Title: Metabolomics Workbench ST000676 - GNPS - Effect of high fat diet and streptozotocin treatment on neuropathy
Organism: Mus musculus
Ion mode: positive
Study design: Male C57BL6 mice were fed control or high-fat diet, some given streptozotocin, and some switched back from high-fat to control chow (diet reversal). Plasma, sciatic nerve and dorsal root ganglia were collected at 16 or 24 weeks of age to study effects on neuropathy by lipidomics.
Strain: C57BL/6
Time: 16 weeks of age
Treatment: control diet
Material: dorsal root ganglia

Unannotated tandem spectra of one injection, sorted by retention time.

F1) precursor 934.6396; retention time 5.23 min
#,MZ,Relative
1,415.1754,40
2,471.2355,49
3,527.2974,92
4,563.2222,22
5,581.2348,52
6,583.3623,23
7,619.2878,29
8,637.3004,76
9,675.3500,45
10,693.3635,108
11,731.4149,76
12,749.4233,189
13,805.4886,66
14,934.6368,999

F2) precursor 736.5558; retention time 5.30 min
#,MZ,Relative
1,184.0740,158
2,312.3671,113
3,424.4053,33
4,425.3888,36
5,551.4799,32
6,551.5103,38
7,678.5072,999
8,736.5619,380

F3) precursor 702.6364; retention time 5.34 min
#,MZ,Relative
1,184.0727,279
2,185.0763,45
3,312.3626,999

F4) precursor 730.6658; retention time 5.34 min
#,MZ,Relative
1,149.0203,56
2,184.0725,45
3,312.3621,585
4,340.3945,999
5,391.2812,265
6,730.6658,529

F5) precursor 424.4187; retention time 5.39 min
#,MZ,Relative
1,59.0596,64
2,282.3206,90
3,312.3627,50
4,322.3078,596
5,323.2315,51
6,323.3497,77
7,340.3190,66
8,364.3414,109
9,364.3960,109
10,365.2189,54
11,389.2637,56
12,406.3721,43
13,407.3845,98
14,424.4152,999

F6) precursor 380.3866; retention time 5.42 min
#,MZ,Relative
1,60.0827,19
2,102.1288,460
3,149.0216,14
4,251.0428,40
5,279.0911,21
6,298.3077,55
7,298.3228,41
8,362.3448,15
9,362.3818,33
10,380.3892,999

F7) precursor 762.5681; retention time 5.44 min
#,MZ,Relative
1,184.0728,159
2,575.4964,42
3,576.5062,62
4,577.5099,201
5,704.5173,999
6,762.5771,556

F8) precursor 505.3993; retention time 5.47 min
#,MZ,Relative
1,59.0630,169
2,313.3705,11
3,470.3714,21
4,503.8535,32
5,505.4062,999

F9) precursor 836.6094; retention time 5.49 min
#,MZ,Relative
1,469.3297,79
2,650.5300,31
3,651.5325,999
4,778.5364,142
5,836.6170,523

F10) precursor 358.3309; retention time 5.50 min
#,MZ,Relative
1,58.0679,96
2,256.9626,33
3,282.3133,999
4,341.0923,223
5,341.3663,98
6,358.3293,662

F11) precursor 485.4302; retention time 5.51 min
#,MZ,Relative
1,59.0636,146
2,71.0619,19
3,132.1378,251
4,425.3370,30
5,427.4404,68
6,467.4630,32
7,485.4332,999

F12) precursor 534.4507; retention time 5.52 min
#,MZ,Relative
1,88.1130,385
2,363.1740,70
3,397.0645,83
4,419.2330,32
5,476.4488,80
6,517.3380,277
7,517.4608,12
8,534.4528,999

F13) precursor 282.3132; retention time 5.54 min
#,MZ,Relative
1,55.0595,17
2,124.0373,13
3,145.0961,9
4,149.0221,84
5,150.0275,107
6,151.0290,196
7,152.0342,188
8,180.9794,48
9,199.1134,21
10,206.0916,16
11,208.0968,8
12,224.1817,17
13,264.2022,6
14,282.3155,999

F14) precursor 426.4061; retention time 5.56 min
#,MZ,Relative
1,59.0632,999
2,69.0688,105
3,101.0620,85
4,282.3145,315
5,282.3266,107
6,284.3402,143
7,336.3695,310
8,368.3467,400
9,368.3816,81
10,391.3563,125
11,391.3815,125
12,408.4197,278
13,409.3916,321
14,409.4134,984

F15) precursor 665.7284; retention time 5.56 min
#,MZ,Relative
1,312.3611,999
2,326.3767,291
3,354.3708,38
4,550.4949,61
5,665.7282,322

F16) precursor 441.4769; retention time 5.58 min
#,MZ,Relative
1,59.0632,83
2,88.1135,999
3,102.1319,74
4,241.2326,34
5,340.3587,234
6,354.3746,241
7,355.3715,31
8,381.0846,32
9,383.4032,90
10,395.4053,43
11,423.3976,112
12,424.3856,78
13,424.4263,67
14,441.4734,847

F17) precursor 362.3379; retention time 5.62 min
#,MZ,Relative
1,81.0733,37
2,149.0974,19
3,161.1341,13
4,172.9477,13
5,277.2189,59
6,295.2269,57
7,301.1437,35
8,302.1439,35
9,309.2426,195
10,327.2599,128
11,327.2751,18
12,345.2589,47
13,345.2747,66
14,362.3420,999

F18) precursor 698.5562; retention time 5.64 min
#,MZ,Relative
1,262.2507,304
2,488.4724,48
3,500.4761,97
4,518.4916,296
5,536.4965,58
6,625.3543,74
7,639.4492,122
8,678.3795,40
9,680.5388,999
10,681.4147,122
11,681.4476,73
12,698.5483,890

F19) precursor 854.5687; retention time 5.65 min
#,MZ,Relative
1,184.0727,129
2,577.5175,222
3,837.5408,33
4,854.5662,999

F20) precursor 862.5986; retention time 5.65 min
#,MZ,Relative
1,184.0726,68
2,585.5208,96
3,677.5455,536
4,804.5461,999
5,845.5602,53

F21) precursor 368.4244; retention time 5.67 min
#,MZ,Relative
1,88.1125,27
2,282.3144,599
3,308.3331,56
4,323.3284,53
5,326.3407,262
6,350.3763,25
7,368.4221,999

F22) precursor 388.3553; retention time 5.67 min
#,MZ,Relative
1,71.0870,27
2,101.0576,20
3,105.0327,35
4,111.0427,24
5,129.0556,141
6,147.0623,46
7,241.1888,19
8,259.1925,50
9,353.2607,42
10,370.1226,19
11,371.2302,72
12,371.3141,269
13,371.3523,14
14,388.3600,999

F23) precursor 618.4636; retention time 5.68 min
#,MZ,Relative
1,88.1128,170
2,475.2834,7
3,562.4001,110
4,618.4613,999

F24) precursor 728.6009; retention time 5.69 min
#,MZ,Relative
1,184.0723,83
2,264.2685,212
3,282.2718,35
4,298.3434,40
5,338.3754,61
6,339.2812,32
7,530.5118,46
8,530.5380,59
9,548.5356,346
10,566.5556,48
11,599.5182,52
12,669.4594,51
13,710.5900,818
14,728.5909,999

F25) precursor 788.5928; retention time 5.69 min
#,MZ,Relative
1,184.0732,174
2,491.4285,37
3,601.5214,59
4,602.5197,85
5,603.5270,563
6,730.5373,999
7,788.5822,714

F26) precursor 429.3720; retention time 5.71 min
#,MZ,Relative
1,137.0984,13
2,137.1290,8
3,163.1143,18
4,165.0943,106
5,186.1233,10
6,189.1199,10
7,191.1147,25
8,205.1156,16
9,215.1497,11
10,219.1338,16
11,303.2193,25
12,383.3347,71
13,411.3485,22
14,429.3760,999

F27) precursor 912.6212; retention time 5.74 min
#,MZ,Relative
1,184.0700,93
2,651.5271,131
3,651.5575,40
4,652.5334,999
5,727.5615,645
6,854.5679,879

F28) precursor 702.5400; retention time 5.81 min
#,MZ,Relative
1,184.0725,193
2,185.0787,13
3,280.2655,65
4,282.2786,420
5,298.3477,32
6,299.3430,14
7,308.2948,431
8,312.3618,130
9,446.3053,22
10,576.5059,109
11,685.5038,20
12,685.5536,19
13,685.5901,21
14,702.5477,999

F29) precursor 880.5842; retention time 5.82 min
#,MZ,Relative
1,184.0741,32
2,603.5345,999
3,863.5633,153
4,880.5822,503

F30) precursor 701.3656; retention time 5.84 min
#,MZ,Relative
1,184.0739,98
2,575.5038,999

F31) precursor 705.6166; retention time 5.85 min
#,MZ,Relative
1,124.9996,41
2,184.0729,999
3,185.0757,467
4,186.0773,216
5,687.5692,85
6,703.3227,47

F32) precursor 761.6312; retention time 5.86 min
#,MZ,Relative
1,184.0729,233
2,576.5055,33
3,703.5749,999

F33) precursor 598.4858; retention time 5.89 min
#,MZ,Relative
1,76.0233,36
2,122.0270,121
3,298.3460,37
4,314.2532,137
5,342.2482,347
6,360.2581,379
7,563.4295,54
8,563.4529,36
9,563.4938,37
10,563.5182,22
11,580.5229,105
12,581.4244,21
13,581.4890,21
14,598.4897,999

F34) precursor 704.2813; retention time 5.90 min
#,MZ,Relative
1,125.0002,37
2,184.0733,999
3,185.0763,233
4,686.5659,58

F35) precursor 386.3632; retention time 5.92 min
#,MZ,Relative
1,268.3015,39
2,282.3184,370
3,284.3293,303
4,298.3078,100
5,300.3280,321
6,340.3502,63
7,368.3723,999
8,369.3551,250

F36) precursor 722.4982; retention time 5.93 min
#,MZ,Relative
1,184.0709,999
2,185.0758,140
3,298.3473,107
4,299.3505,95
5,336.2367,151
6,337.2705,252
7,385.2689,135
8,386.2408,135
9,386.2558,378
10,386.9913,108
11,537.5275,127
12,579.5268,132
13,581.4988,506
14,705.5139,109

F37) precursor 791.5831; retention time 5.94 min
#,MZ,Relative
1,184.0731,32
2,369.3515,87
3,370.3542,82
4,404.3875,46
5,405.3915,44
6,603.5349,48
7,604.5366,353
8,605.5390,307
9,606.5443,999
10,650.5150,65

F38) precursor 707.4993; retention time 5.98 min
#,MZ,Relative
1,86.0977,37
2,124.9996,86
3,184.0723,999
4,185.0747,473
5,705.2830,124

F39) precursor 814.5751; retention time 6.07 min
#,MZ,Relative
1,627.5361,57
2,628.5376,105
3,629.5439,999
4,673.5178,857

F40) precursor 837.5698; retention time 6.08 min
#,MZ,Relative
1,651.5347,108
2,652.5358,999

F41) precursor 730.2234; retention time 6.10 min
#,MZ,Relative
1,124.9986,32
2,184.0726,999
3,185.0742,115
4,727.5638,41

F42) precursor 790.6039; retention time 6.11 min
#,MZ,Relative
1,184.0730,137
2,603.5322,46
3,604.5356,77
4,605.5409,386
5,732.5526,999

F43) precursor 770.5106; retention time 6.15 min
#,MZ,Relative
1,184.0734,681
2,627.5330,999
3,629.5430,54
4,711.4337,362
5,752.6206,36
6,753.5438,140

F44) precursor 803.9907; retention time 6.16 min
#,MZ,Relative
1,184.0719,224
2,413.2622,168
3,413.2815,79
4,604.5168,100
5,617.5450,137
6,618.5527,999
7,621.4756,76
8,621.4911,81
9,662.5246,168
10,745.4566,248
11,745.4922,289
12,782.5750,148
13,783.5819,80
14,784.5632,143

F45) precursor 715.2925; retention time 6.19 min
#,MZ,Relative
1,184.0722,137
2,313.2544,55
3,573.4627,100
4,573.4812,103
5,574.4935,999
6,574.5380,37
7,599.5112,38
8,600.4688,38
9,600.4971,213
10,600.5380,38
11,698.4506,158

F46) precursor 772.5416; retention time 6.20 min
#,MZ,Relative
1,336.2885,52
2,339.2884,305
3,385.2729,212
4,388.2597,103
5,434.2654,26
6,506.2820,11
7,508.2826,15
8,587.5394,31
9,631.5092,73
10,754.5302,17
11,772.5357,999

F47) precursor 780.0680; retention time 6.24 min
#,MZ,Relative
1,146.9793,91
2,184.0728,541
3,478.3315,71
4,575.5051,104
5,597.4675,122
6,597.4901,552
7,624.5090,73
8,721.4794,590
9,721.5587,70
10,754.5485,134
11,758.5678,957
12,759.5735,999
13,760.5509,137
14,760.5781,449

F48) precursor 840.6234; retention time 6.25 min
#,MZ,Relative
1,184.0731,109
2,563.5365,79
3,581.5480,57
4,655.5648,270
5,699.5330,804
6,760.6262,67
7,782.5677,999

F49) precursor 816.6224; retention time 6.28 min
#,MZ,Relative
1,184.0731,121
2,631.5559,126
3,758.5682,999
4,816.6168,267

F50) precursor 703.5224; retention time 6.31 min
#,MZ,Relative
1,184.0725,521
2,523.5250,82
3,541.5397,123
4,577.5159,999

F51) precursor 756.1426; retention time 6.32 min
#,MZ,Relative
1,184.0742,999

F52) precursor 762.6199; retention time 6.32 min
#,MZ,Relative
1,184.0724,780
2,185.0747,94
3,186.0761,91
4,339.2869,39
5,577.5166,999
6,600.5510,35
7,621.5351,72

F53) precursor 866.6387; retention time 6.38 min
#,MZ,Relative
1,184.0733,112
2,681.5814,508
3,808.5850,999

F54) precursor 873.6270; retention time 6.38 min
#,MZ,Relative
1,269.0898,65
2,605.5485,999
3,649.5025,39
4,649.5360,47
5,759.6378,31
6,839.6046,63
7,873.6340,357

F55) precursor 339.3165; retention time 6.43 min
#,MZ,Relative
1,59.0637,269
2,98.9739,348
3,111.1191,123
4,114.9626,999
5,227.0889,176

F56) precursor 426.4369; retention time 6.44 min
#,MZ,Relative
1,59.0641,266
2,59.0696,66
3,83.0837,24
4,285.2333,23
5,285.2520,15
6,338.3619,33
7,340.3862,16
8,352.3988,50
9,368.3775,215
10,368.3914,475
11,408.4226,72
12,409.4149,81
13,426.4363,999

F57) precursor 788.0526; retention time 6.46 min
#,MZ,Relative
1,184.0742,459
2,185.0752,143
3,186.0786,106
4,603.5305,999
5,647.5172,42
6,784.5630,31
7,784.5927,96

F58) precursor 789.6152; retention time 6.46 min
#,MZ,Relative
1,184.0726,137
2,603.5351,98
3,604.5363,999
4,605.5474,116
5,648.5078,76
6,731.5999,479
7,789.6103,340

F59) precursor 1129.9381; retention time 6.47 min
#,MZ,Relative
1,340.3938,218
2,605.5474,249
3,649.5245,9
4,790.5596,228
5,1129.9419,999

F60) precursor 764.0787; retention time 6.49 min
#,MZ,Relative
1,184.0713,67
2,424.4508,37
3,579.5317,999
4,623.4982,358
5,731.5940,46

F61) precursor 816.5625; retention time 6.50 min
#,MZ,Relative
1,184.0730,67
2,631.5654,703
3,675.5342,520
4,758.5673,44
5,816.5710,999

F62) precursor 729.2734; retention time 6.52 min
#,MZ,Relative
1,184.0730,517
2,264.2622,111
3,265.2797,371
4,391.2787,293
5,547.5150,320
6,548.5325,999
7,549.5199,214
8,549.5443,481
9,566.5105,108
10,566.5491,217
11,566.5709,407
12,567.5444,636
13,567.5621,434
14,603.5090,616

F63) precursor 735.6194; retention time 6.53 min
#,MZ,Relative
1,124.9997,59
2,184.0728,999
3,185.0756,381
4,733.2231,89

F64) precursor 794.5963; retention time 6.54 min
#,MZ,Relative
1,184.0728,139
2,185.0757,25
3,605.5490,28
4,607.5473,24
5,607.5729,14
6,608.5637,21
7,609.5606,62
8,652.5402,21
9,653.5408,150
10,735.5721,77
11,736.5751,437
12,794.5951,999

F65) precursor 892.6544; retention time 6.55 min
#,MZ,Relative
1,184.0737,68
2,615.5713,135
3,630.6166,118
4,632.6234,157
5,648.6298,125
6,649.6314,51
7,650.6377,264
8,707.5947,999
9,794.6422,148
10,794.6779,42
11,810.6589,40
12,812.6848,225
13,832.5341,106
14,834.6041,729

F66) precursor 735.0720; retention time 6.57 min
#,MZ,Relative
1,86.0976,31
2,124.9998,63
3,184.0725,999
4,185.0748,47

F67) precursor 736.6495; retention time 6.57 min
#,MZ,Relative
1,124.9990,49
2,184.0722,999
3,185.0751,508
4,186.0765,254
5,734.2203,81

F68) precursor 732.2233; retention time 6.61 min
#,MZ,Relative
1,184.0727,999
2,185.0757,82
3,590.5211,35
4,591.5262,42

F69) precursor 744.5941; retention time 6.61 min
#,MZ,Relative
1,184.0732,230
2,252.2688,31
3,264.2685,176
4,282.2780,26
5,534.5225,72
6,546.5240,351
7,548.5372,47
8,564.5344,405
9,582.5449,48
10,603.5227,61
11,726.5872,863
12,744.5900,999

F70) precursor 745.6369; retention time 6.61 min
#,MZ,Relative
1,184.0740,225
2,185.0761,33
3,264.2687,114
4,265.2717,86
5,535.5261,61
6,546.5239,63
7,547.5275,301
8,549.5423,34
9,564.5345,70
10,565.5366,338
11,583.5493,37
12,727.5897,999

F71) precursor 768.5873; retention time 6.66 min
#,MZ,Relative
1,184.0729,155
2,579.5345,14
3,627.5327,449
4,760.5833,50
5,768.5819,999

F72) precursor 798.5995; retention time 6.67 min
#,MZ,Relative
1,162.9548,9
2,184.0737,104
3,363.2968,5
4,636.6385,9
5,655.5710,19
6,657.5850,14
7,738.4675,8
8,739.4565,76
9,739.5205,7
10,780.6521,8
11,796.0323,7
12,798.5928,999

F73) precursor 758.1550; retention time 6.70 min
#,MZ,Relative
1,184.0723,999
2,185.0742,53
3,733.6264,39
4,755.6108,50

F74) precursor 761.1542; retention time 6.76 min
#,MZ,Relative
1,124.9999,61
2,184.0726,999
3,185.0754,119

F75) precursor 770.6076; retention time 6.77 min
#,MZ,Relative
1,184.0735,115
2,262.2531,86
3,560.5361,34
4,572.5389,162
5,574.5613,17
6,590.5515,205
7,627.5399,35
8,628.5351,57
9,629.5389,434
10,752.6031,484
11,770.5973,999

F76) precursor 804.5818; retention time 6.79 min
#,MZ,Relative
1,605.5521,176
2,619.5613,999
3,624.6164,58
4,641.6258,39
5,642.6278,104
6,786.6151,90
7,804.5734,898

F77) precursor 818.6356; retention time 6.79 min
#,MZ,Relative
1,184.0728,132
2,677.5469,103
3,760.5840,999
4,818.6240,339

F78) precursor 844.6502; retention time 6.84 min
#,MZ,Relative
1,184.0722,112
2,659.5900,33
3,703.5659,91
4,786.5991,999
5,844.6423,320

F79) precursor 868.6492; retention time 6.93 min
#,MZ,Relative
1,184.0743,102
2,624.6158,37
3,626.6328,45
4,683.5976,596
5,788.6868,49
6,810.5986,999

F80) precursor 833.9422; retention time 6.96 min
#,MZ,Relative
1,184.0729,146
2,774.5903,75
3,775.6014,999

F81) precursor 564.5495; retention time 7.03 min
#,MZ,Relative
1,250.2519,47
2,262.2498,551
3,280.2625,86
4,528.5047,45
5,528.5206,59
6,546.5229,999

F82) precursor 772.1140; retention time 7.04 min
#,MZ,Relative
1,124.9974,45
2,184.0723,957
3,185.0734,57
4,282.2833,37
5,504.3542,33
6,574.5624,38
7,592.5622,416
8,610.5735,684
9,629.5472,166
10,630.5504,999
11,631.5541,503
12,746.6041,45
13,760.5996,46
14,768.5607,54

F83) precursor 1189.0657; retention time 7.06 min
#,MZ,Relative
1,289.1465,70
2,614.3337,82
3,993.6414,73
4,1050.1903,58
5,1087.6771,121
6,1120.3555,292
7,1120.6881,297
8,1173.2693,72
9,1177.7064,80
10,1178.0441,95
11,1183.3823,784
12,1183.7155,999
13,1184.0475,66
14,1189.0641,117

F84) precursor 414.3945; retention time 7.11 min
#,MZ,Relative
1,58.0688,44
2,338.3766,999
3,396.4484,50
4,414.3945,563

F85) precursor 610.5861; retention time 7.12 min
#,MZ,Relative
1,59.0632,148
2,252.2688,18
3,264.2678,98
4,282.2830,16
5,338.2750,12
6,339.2814,12
7,516.5098,17
8,534.5219,39
9,552.5414,14
10,562.5496,26
11,574.5524,75
12,575.4931,45
13,592.5626,238
14,610.5864,999

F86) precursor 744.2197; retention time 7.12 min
#,MZ,Relative
1,184.0721,202
2,603.5333,999

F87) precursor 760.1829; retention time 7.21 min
#,MZ,Relative
1,184.0734,999
2,185.0779,46

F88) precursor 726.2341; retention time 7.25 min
#,MZ,Relative
1,337.2723,327
2,339.2859,999
3,363.2916,339
4,364.2517,91
5,364.2686,121
6,388.2609,484
7,388.2845,125
8,390.2779,587
9,462.3033,579
10,486.3045,105
11,585.5117,383
12,585.5338,556
13,587.5387,269
14,683.4947,166

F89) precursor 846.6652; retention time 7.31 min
#,MZ,Relative
1,184.0732,102
2,788.6162,999
3,846.6637,252

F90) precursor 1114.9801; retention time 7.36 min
#,MZ,Relative
1,184.0733,55
2,788.6142,495
3,789.6141,999
4,1114.9916,190

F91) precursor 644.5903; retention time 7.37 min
#,MZ,Relative
1,250.2485,19
2,252.2651,41
3,262.2497,64
4,262.2625,55
5,264.2671,219
6,280.2551,39
7,282.2817,44
8,609.5065,15
9,614.5739,45
10,614.5945,88
11,614.6158,15
12,626.5981,354
13,642.5373,15
14,644.5994,999
